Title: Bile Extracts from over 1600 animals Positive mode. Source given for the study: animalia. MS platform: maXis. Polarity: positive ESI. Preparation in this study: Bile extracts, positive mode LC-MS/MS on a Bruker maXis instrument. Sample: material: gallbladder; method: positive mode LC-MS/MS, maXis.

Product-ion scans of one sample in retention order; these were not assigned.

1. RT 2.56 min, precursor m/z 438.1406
139.112	23
141.018	84
157.061	999
158.064	110
181.006	17
199.020	202
208.994	15
225.079	28
225.122	313
226.120	59
243.132	41
249.039	31
265.116	296
281.081	26
299.075	19
317.102	234
318.102	34
335.114	38
340.119	16
341.104	29
359.111	80
369.097	22
373.079	27
387.105	16
391.097	17
395.098	17
415.102	27
429.115	30

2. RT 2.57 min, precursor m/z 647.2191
141.021	77
157.062	999
158.053	50
159.071	57
225.124	953
226.126	240
243.095	45
243.133	157
244.131	54
254.103	34
317.065	48
317.103	100
359.100	102
371.110	66
387.109	30
395.110	34
413.133	42
415.103	75
455.139	44
457.113	387
458.110	106
459.116	34
475.011	31
475.122	446
476.114	57
477.127	46
498.109	43
644.013	31

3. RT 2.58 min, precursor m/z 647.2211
141.019	43
157.061	999
158.063	99
225.123	885
226.074	25
226.127	191
243.134	132
244.134	51
317.097	64
335.111	36
341.094	23
359.112	152
371.079	23
371.121	37
372.122	21
395.109	37
413.117	33
415.092	44
416.107	21
439.111	31
457.112	316
458.111	53
475.121	280
476.116	61
498.151	26
523.174	23
523.220	25
644.017	21

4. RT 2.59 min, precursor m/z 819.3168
157.061	586
158.064	41
159.029	11
225.123	999
226.125	149
227.131	14
243.133	176
244.136	20
401.156	19

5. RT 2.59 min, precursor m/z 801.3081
157.062	624
158.065	42
159.029	10
159.067	14
225.123	999
226.124	120
227.130	21
243.087	13
243.131	50
401.155	13
413.224	13
413.270	22

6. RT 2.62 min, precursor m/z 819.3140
157.061	705
158.065	45
225.123	999
226.128	115
227.123	13
243.132	162
244.137	20
399.179	13
401.154	22

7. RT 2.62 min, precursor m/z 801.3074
157.062	616
158.065	53
159.028	24
177.035	18
225.123	999
226.125	137
243.134	101
401.150	37
413.263	40

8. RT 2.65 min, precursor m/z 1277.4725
150.022	14
199.022	37
225.121	52
243.136	87
244.142	26
265.115	225
266.118	27
279.053	21
401.143	14
419.150	17
436.211	14
440.899	13
440.952	16
441.009	22
441.051	48
441.149	999
442.151	175
443.142	41
445.189	13
455.216	13
457.116	23
475.108	24
485.130	28
616.215	13
685.266	16
687.301	13
875.268	18
931.170	14

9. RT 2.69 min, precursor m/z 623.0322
125.993	40
245.939	39
269.929	51
287.946	60
289.941	82
290.933	41
291.940	73
329.959	45
331.956	128
333.952	40
351.960	127
353.956	49
354.942	39
393.972	195
395.966	52
413.976	188
415.971	144
416.964	38
455.989	205
457.985	69
475.995	227
477.988	404
478.980	56
540.005	991
541.008	121
558.016	351
559.018	46
623.033	999

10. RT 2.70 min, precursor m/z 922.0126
157.060	25
199.084	36
244.128	29
247.124	26
300.986	32
301.022	33
301.074	427
302.072	79
303.058	29
355.236	28
434.159	26
486.154	43
580.149	27
789.913	27
789.979	36
922.022	999

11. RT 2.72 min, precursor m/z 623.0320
269.942	53
287.950	54
289.943	81
290.928	58
291.941	42
311.947	37
329.958	59
331.954	141
333.951	45
351.960	78
353.955	51
373.963	54
393.969	254
395.962	48
413.976	163
414.965	35
415.975	178
416.955	35
455.988	218
457.985	82
475.991	284
477.990	416
478.982	58
540.005	999
541.011	124
558.018	340
559.023	47
623.033	893

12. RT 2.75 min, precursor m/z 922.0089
124.121	29
229.119	27
301.071	182
302.082	31
303.084	30
352.193	29
357.057	28
410.132	29
429.216	43
441.149	31
447.943	31
565.957	29
789.965	27
922.020	999

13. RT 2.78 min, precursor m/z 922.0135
162.117	30
221.082	29
247.120	33
281.115	40
301.032	104
301.066	128
301.984	28
302.089	44
412.174	29
414.258	32
429.216	27
453.127	35
500.176	30
578.102	29
791.012	29
922.012	999

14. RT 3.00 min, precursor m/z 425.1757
110.072	64
151.115	54
177.167	121
185.170	49
186.170	67
195.114	45
199.021	96
213.107	44
215.108	44
215.139	186
216.129	69
229.151	54
247.099	57
247.134	119
249.050	53
249.147	999
250.149	228
251.118	62
251.162	137
252.112	82
252.181	66
270.199	44
285.141	62
331.216	53
333.047	51
407.177	48
423.149	48
425.177	80

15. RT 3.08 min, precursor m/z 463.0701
123.044	999
145.064	131
149.026	117
149.062	210
157.065	200
171.080	112
172.045	94
173.060	356
181.066	94
185.062	105
197.061	206
199.077	163
201.055	170
202.997	333
203.071	301
211.078	112
225.050	97
229.055	228
243.061	93
247.058	131
285.074	300
287.079	115
307.096	208
309.106	249
319.099	458
347.091	242
365.109	193
389.177	115

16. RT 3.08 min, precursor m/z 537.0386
153.095	34
197.012	33
199.022	71
219.090	52
265.077	34
281.046	88
283.064	45
293.128	33
299.070	78
317.068	157
335.056	34
351.038	36
351.079	39
360.946	76
361.003	233
362.000	81
363.008	36
378.903	51
379.012	999
380.020	106
381.016	51
396.937	37
397.027	452
398.029	97
399.017	70
402.017	38
403.013	34
537.037	54

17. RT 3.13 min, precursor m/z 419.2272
98.094	98
103.058	127
105.069	109
109.106	104
120.082	188
121.105	137
132.081	999
133.087	73
133.106	92
141.037	85
142.051	114
147.077	199
147.113	106
149.097	78
157.062	613
177.130	82
188.137	104
189.127	146
189.161	104
207.171	94
217.166	281
218.173	90
224.134	85
225.119	362
245.167	175
261.122	146
267.060	85
306.145	170

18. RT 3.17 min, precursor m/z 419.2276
107.048	25
108.091	25
129.075	22
130.047	67
131.047	26
132.079	149
133.094	32
141.019	67
147.084	30
149.133	21
153.094	20
154.123	18
155.107	21
157.062	999
158.066	53
159.075	53
173.059	31
189.166	36
207.136	22
217.169	71
223.106	20
225.124	815
226.125	63
242.143	24
243.139	50
244.131	20
245.157	49
289.102	20

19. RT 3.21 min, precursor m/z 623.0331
125.993	37
204.974	48
247.935	36
269.940	40
289.943	54
290.930	41
291.938	73
331.955	116
333.948	45
349.951	37
351.960	88
352.950	38
353.957	45
373.961	53
393.971	281
395.960	38
413.977	184
415.973	145
455.988	225
457.986	56
475.994	232
477.990	410
478.970	35
540.005	999
541.009	123
558.017	335
559.027	40
623.032	930

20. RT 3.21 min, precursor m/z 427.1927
119.077	46
124.045	51
130.079	61
133.105	75
135.027	63
139.084	47
144.098	75
162.995	73
197.134	59
199.028	172
202.118	49
204.133	52
213.131	51
216.114	69
217.027	75
217.082	46
219.084	58
233.168	47
242.154	55
249.149	241
250.152	67
251.159	999
252.165	201
253.164	237
256.103	50
266.175	50
289.111	47
329.187	58

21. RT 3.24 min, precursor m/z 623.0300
125.991	36
204.970	43
269.936	47
287.948	57
289.942	71
290.925	40
291.941	50
309.952	37
311.943	39
329.962	51
331.951	106
349.966	40
351.960	94
353.951	56
373.960	38
393.972	219
413.977	146
415.972	109
416.961	41
455.989	204
457.984	62
475.995	207
477.990	354
478.990	50
540.005	999
541.008	114
558.019	292
623.033	867

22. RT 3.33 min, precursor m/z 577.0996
123.045	24
154.062	19
177.143	18
195.102	22
198.993	23
204.100	21
238.065	19
269.187	22
286.169	20
287.063	19
300.106	21
321.020	44
321.108	999
321.194	18
322.039	25
322.105	161
323.115	44
362.127	22
387.122	18
400.936	18
401.067	134
401.130	22
402.067	41
419.069	19
421.182	23
434.955	18
437.015	19
497.144	42

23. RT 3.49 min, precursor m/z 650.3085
135.106	51
145.101	57
147.087	41
157.059	45
183.080	42
190.949	63
195.114	41
218.107	49
227.053	42
229.951	56
234.019	41
245.100	43
245.149	65
269.045	42
281.214	56
296.107	42
309.089	53
317.251	48
384.161	47
435.162	41
460.158	49
471.256	47
476.271	104
507.279	97
525.298	147
526.305	56
633.325	71
650.307	999

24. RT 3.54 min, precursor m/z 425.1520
97.029	59
114.060	35
116.986	25
129.065	23
146.991	29
149.016	39
156.073	29
157.062	238
158.057	34
165.001	25
170.992	53
179.044	131
181.012	25
189.006	28
189.099	24
191.018	29
199.018	64
199.071	72
207.018	57
249.043	28
249.120	92
319.081	23
319.117	53
320.130	23
355.075	325
356.082	67
361.120	31
425.154	999

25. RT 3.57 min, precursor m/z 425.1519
97.032	29
98.975	22
141.016	27
149.017	35
157.061	150
158.063	39
171.004	22
175.102	22
177.093	25
179.040	131
189.010	49
199.018	51
199.072	56
199.109	19
207.019	26
234.151	24
249.039	30
249.121	102
250.127	19
251.161	25
265.081	21
319.118	38
320.122	21
337.089	18
355.072	186
356.077	41
423.168	18
425.152	999

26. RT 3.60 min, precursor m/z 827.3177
149.995	31
187.107	28
189.111	35
232.053	28
235.123	29
249.110	57
249.136	28
251.165	100
295.160	28
354.145	33
355.077	58
367.125	32
389.134	30
392.173	40
425.009	40
425.073	59
425.155	999
426.147	227
427.203	71
436.197	40
441.237	39
471.156	33
474.204	35
523.206	29
531.148	27
560.237	29
661.141	31
749.343	29

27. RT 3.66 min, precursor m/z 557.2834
130.091	56
132.085	63
148.004	101
175.123	62
183.086	56
198.110	61
202.090	64
203.084	57
203.118	180
215.138	202
216.055	63
217.129	78
225.032	54
231.112	71
247.068	59
267.131	72
295.209	79
300.152	54
314.134	113
322.058	72
328.147	54
352.206	69
375.204	54
426.209	54
441.164	98
513.254	57
554.293	61
557.286	999

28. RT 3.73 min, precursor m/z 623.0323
125.991	44
269.939	55
287.950	47
289.941	72
290.928	49
291.940	42
292.922	41
309.952	44
331.953	128
333.949	48
351.960	106
352.946	45
353.958	60
373.963	37
393.971	268
395.966	48
413.977	169
415.974	144
455.985	231
457.984	60
475.993	229
477.992	357
478.987	49
540.007	999
541.010	123
558.017	326
559.018	45
623.033	826

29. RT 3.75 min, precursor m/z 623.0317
269.935	46
287.946	54
289.943	73
290.924	55
291.938	49
309.952	39
311.951	42
329.953	45
331.953	125
349.967	43
351.959	90
352.945	48
353.955	49
373.964	65
393.970	247
395.969	54
413.978	156
415.974	156
455.987	235
457.981	65
475.997	241
477.989	409
478.986	56
540.005	999
541.009	130
558.019	355
559.017	44
623.031	905

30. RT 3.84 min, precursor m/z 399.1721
157.010	381
158.110	46
161.115	50
162.997	156
166.087	49
180.030	175
180.134	459
180.991	61
181.015	98
181.143	50
186.139	49
197.137	47
198.039	76
198.156	49
199.013	243
216.050	130
221.106	45
223.115	61
223.142	264
224.097	44
231.098	44
242.026	999
243.031	133
259.052	74
265.149	272
353.179	64
381.156	45
399.173	330
